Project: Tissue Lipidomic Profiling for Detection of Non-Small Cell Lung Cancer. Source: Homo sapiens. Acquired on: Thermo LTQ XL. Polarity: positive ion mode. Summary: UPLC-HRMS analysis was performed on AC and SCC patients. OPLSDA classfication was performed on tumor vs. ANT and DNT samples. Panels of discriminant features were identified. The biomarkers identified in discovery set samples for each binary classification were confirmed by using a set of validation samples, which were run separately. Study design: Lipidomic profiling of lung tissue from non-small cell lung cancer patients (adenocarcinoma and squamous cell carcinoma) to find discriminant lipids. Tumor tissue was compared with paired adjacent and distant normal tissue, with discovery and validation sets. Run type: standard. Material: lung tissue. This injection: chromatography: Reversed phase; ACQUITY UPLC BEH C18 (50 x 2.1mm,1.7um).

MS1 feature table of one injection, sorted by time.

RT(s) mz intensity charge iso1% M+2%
172 217.0468 7.0e4 - - -
173 134.0713 2.1e5 - - -
173 223.1177 1.1e5 - - -
173 142.0863 9.1e4 - - -
173 230.1750 8.7e4 - - -
173 163.1328 8.1e4 - - -
173 167.0815 6.7e4 - - -
174 500.3924 2.0e5 - - -
174 338.2666 1.8e5 - - -
174 152.0819 1.2e5 - - -
174 246.1014 9.7e4 - - -
174 680.4243 9.1e4 - - -
174 452.3943 8.3e4 - - -
174 112.0873 7.9e4 - - -
175 425.3045 1.1e5 - - -
175 414.4304 1.0e5 - - -
175 133.0972 6.7e4 - - -
177 528.4990 1.3e5 - - -
177 560.5378 1.3e5 - - -
177 280.7722 9.1e4 - - -
178 327.2527 1.5e5 - - -
178 684.2032 1.1e5 - - -
179 488.3947 3.5e5 - - -
179 182.9851 3.4e5 - - -
179 392.2875 2.6e5 - - -
179 507.2722 2.1e5 - - -
179 197.0371 2.0e5 - - -
179 649.6601 1.5e5 - - -
179 285.3345 1.2e5 - - -
179 300.2899 1.0e5 - - -
179 166.0856 1.0e5 - - -
179 181.0144 9.3e4 - - -
179 288.9216 8.8e4 - - -
179 309.0193 8.5e4 - - -
180 312.3259 3.6e5 - - -
180 355.3684 3.6e5 1 31 -
180 697.6576 3.5e5 1 60 -
180 438.2664 3.5e5 - - -
180 437.1934 3.0e5 - - -
180 226.2164 2.0e5 - - -
180 463.3205 2.0e5 - - -
180 399.2359 1.9e5 - - -
180 421.0532 1.6e5 - - -
180 371.3156 1.4e5 - - -
180 141.1637 1.4e5 - - -
180 139.0179 1.4e5 - - -
180 190.0498 1.2e5 - - -
180 376.2977 1.2e5 - - -
180 135.1169 1.2e5 - - -
180 357.0081 1.1e5 - - -
180 141.9834 9.5e4 - - -
180 449.0580 9.2e4 - - -
180 758.2215 8.8e4 - - -
180 327.2014 8.6e4 - - -
180 163.1480 8.5e4 - - -
180 266.0130 8.4e4 - - -
181 240.2320 3.3e5 - - -
181 254.2478 3.2e5 - - -
181 268.2635 2.9e5 - - -
181 296.2947 1.9e5 - - -
181 590.3845 1.8e5 - - -
181 604.3732 1.6e5 - - -
181 212.2008 1.6e5 - - -
181 828.6191 1.4e5 - - -
181 443.0352 1.1e5 - - -
181 156.1383 1.1e5 - - -
181 361.3661 1.1e5 - - -
181 339.5172 1.0e5 - - -
181 367.1213 1.0e5 - - -
181 184.1696 9.7e4 - - -
181 171.1015 9.4e4 - - -
181 183.1016 9.4e4 - - -
181 170.1539 8.9e4 - - -
181 357.3554 8.4e4 - - -
181 1098.6775 8.2e4 - - -
181 137.0822 7.8e4 - - -
181 433.0895 7.7e4 - - -
181 168.0161 6.8e4 - - -
182 759.6280 1.8e5 1 46 -
182 151.0353 1.6e5 - - -
182 383.3309 1.3e5 - - -
182 489.3980 1.3e5 - - -
182 311.3144 1.1e5 - - -
182 153.1022 9.5e4 - - -
182 180.0810 7.7e4 - - -
184 368.3522 2.6e5 - - -
184 173.0810 1.2e5 - - -
184 231.2512 7.7e4 - - -
185 454.3276 3.5e5 - - -
185 636.9001 1.5e5 - - -
185 123.0919 1.2e5 - - -
185 197.1173 1.1e5 - - -
185 169.0972 9.4e4 - - -
185 229.1798 9.0e4 - - -
186 398.3452 2.6e5 1 37 -
186 127.0391 8.5e4 - - -
187 103.9560 9.2e4 - - -
188 166.0865 1.1e5 - - -
190 495.4882 2.3e5 - - -
190 517.4713 1.1e5 - - -
